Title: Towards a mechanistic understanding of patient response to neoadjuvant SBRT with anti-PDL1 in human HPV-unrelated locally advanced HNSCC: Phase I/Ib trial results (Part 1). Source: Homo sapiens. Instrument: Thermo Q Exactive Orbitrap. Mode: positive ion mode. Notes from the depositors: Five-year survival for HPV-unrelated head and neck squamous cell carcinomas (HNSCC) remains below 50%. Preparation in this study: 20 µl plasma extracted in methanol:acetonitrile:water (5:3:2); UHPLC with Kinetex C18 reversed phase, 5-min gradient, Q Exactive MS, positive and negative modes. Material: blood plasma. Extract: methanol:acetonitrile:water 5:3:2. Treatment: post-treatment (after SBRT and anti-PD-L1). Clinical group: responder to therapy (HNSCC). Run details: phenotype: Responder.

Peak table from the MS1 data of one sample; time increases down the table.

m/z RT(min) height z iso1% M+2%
159.084 1.75 1.4e5 - - -
112.018 1.75 1.4e5 - - -
153.091 1.75 1.3e5 - - -
298.222 1.75 1.3e5 - - -
156.102 1.75 1.2e5 - - -
127.075 1.75 1.1e5 - - -
103.076 1.75 1.0e5 - - -
173.081 1.75 1.0e5 - - -
125.096 1.75 9.4e4 - - -
165.112 1.75 9.4e4 - - -
111.519 1.75 9.4e4 - - -
99.081 1.75 9.1e4 - - -
171.034 1.75 9.0e4 - - -
135.117 1.75 8.4e4 - - -
118.032 1.75 8.1e4 - - -
196.017 1.75 8.0e4 - - -
102.536 1.75 8.0e4 - - -
200.995 1.75 7.5e4 - - -
264.180 1.75 7.4e4 - - -
177.112 1.75 7.4e4 - - -
207.062 1.75 7.0e4 - - -
185.983 1.75 7.0e4 - - -
275.146 1.75 7.0e4 - - -
178.991 1.75 6.9e4 - - -
199.029 1.75 6.9e4 - - -
158.986 1.75 6.7e4 - - -
210.112 1.75 6.7e4 - - -
213.983 1.75 6.5e4 - - -
173.117 1.75 6.4e4 - - -
152.995 1.75 6.4e4 - - -
97.065 1.75 6.3e4 - - -
186.981 1.75 6.2e4 - - -
157.086 1.75 6.1e4 - - -
218.139 1.75 5.8e4 - - -
95.044 1.75 5.6e4 - - -
200.128 1.75 5.6e4 - - -
503.891 1.75 5.4e4 - - -
160.097 1.75 5.0e4 - - -
131.070 1.75 5.0e4 - - -
165.055 1.75 4.8e4 - - -
111.081 1.75 4.6e4 - - -
190.107 1.75 4.4e4 - - -
130.159 1.76 3.4e5 - - -
432.187 1.76 2.2e5 - - -
290.175 1.76 1.3e5 - - -
213.112 1.76 1.1e5 - - -
416.212 1.76 1.0e5 - - -
446.259 1.76 8.4e4 - - -
73.066 1.76 4.8e4 - - -
160.133 1.76 3.5e5 - - -
223.154 1.76 3.3e5 - - -
114.128 1.76 1.5e5 - - -
476.306 1.76 1.4e5 - - -
131.534 1.76 8.3e4 - - -
109.023 1.76 7.0e4 - - -
267.144 1.77 3.3e5 - - -
267.180 1.77 3.1e5 - - -
199.096 1.77 2.3e5 - - -
287.100 1.77 2.2e5 - - -
249.071 1.77 1.2e5 - - -
125.060 1.77 9.3e4 - - -
171.076 1.77 6.8e4 - - -
341.217 1.78 2.4e5 - - -
737.730 1.78 2.3e5 - - -
829.699 1.78 2.2e5 - - -
300.053 1.78 2.0e5 - - -
311.170 1.78 2.0e5 - - -
829.569 1.78 1.9e5 - - -
243.134 1.78 1.8e5 - - -
352.165 1.78 1.7e5 - - -
141.091 1.78 1.6e5 - - -
241.203 1.78 1.6e5 - - -
453.170 1.78 1.5e5 - - -
231.123 1.78 1.1e5 - - -
193.143 1.78 8.0e4 - - -
243.063 1.78 2.9e5 - - -
431.188 1.78 2.6e5 - - -
447.153 1.78 2.4e5 - - -
163.057 1.78 2.0e5 - - -
453.343 1.79 2.7e5 - - -
180.065 1.79 2.3e5 - - -
304.212 1.79 2.1e5 - - -
826.953 1.79 2.3e5 - - -
385.243 1.79 1.9e5 - - -
146.118 1.79 1.4e5 - - -
274.092 1.81 2.2e5 - - -
504.301 1.81 2.0e5 - - -
159.117 1.81 1.5e5 - - -
366.139 1.81 1.4e5 - - -
70.066 1.81 1.4e5 - - -
213.142 1.82 3.4e5 - - -
435.126 1.82 3.4e5 - - -
218.211 1.82 3.0e5 - - -
578.374 1.82 2.8e5 - - -
219.101 1.82 1.7e5 - - -
205.122 1.82 1.7e5 - - -
421.147 1.82 1.6e5 - - -
201.112 1.82 1.5e5 - - -
304.190 1.82 1.3e5 - - -
185.165 1.82 1.2e5 - - -
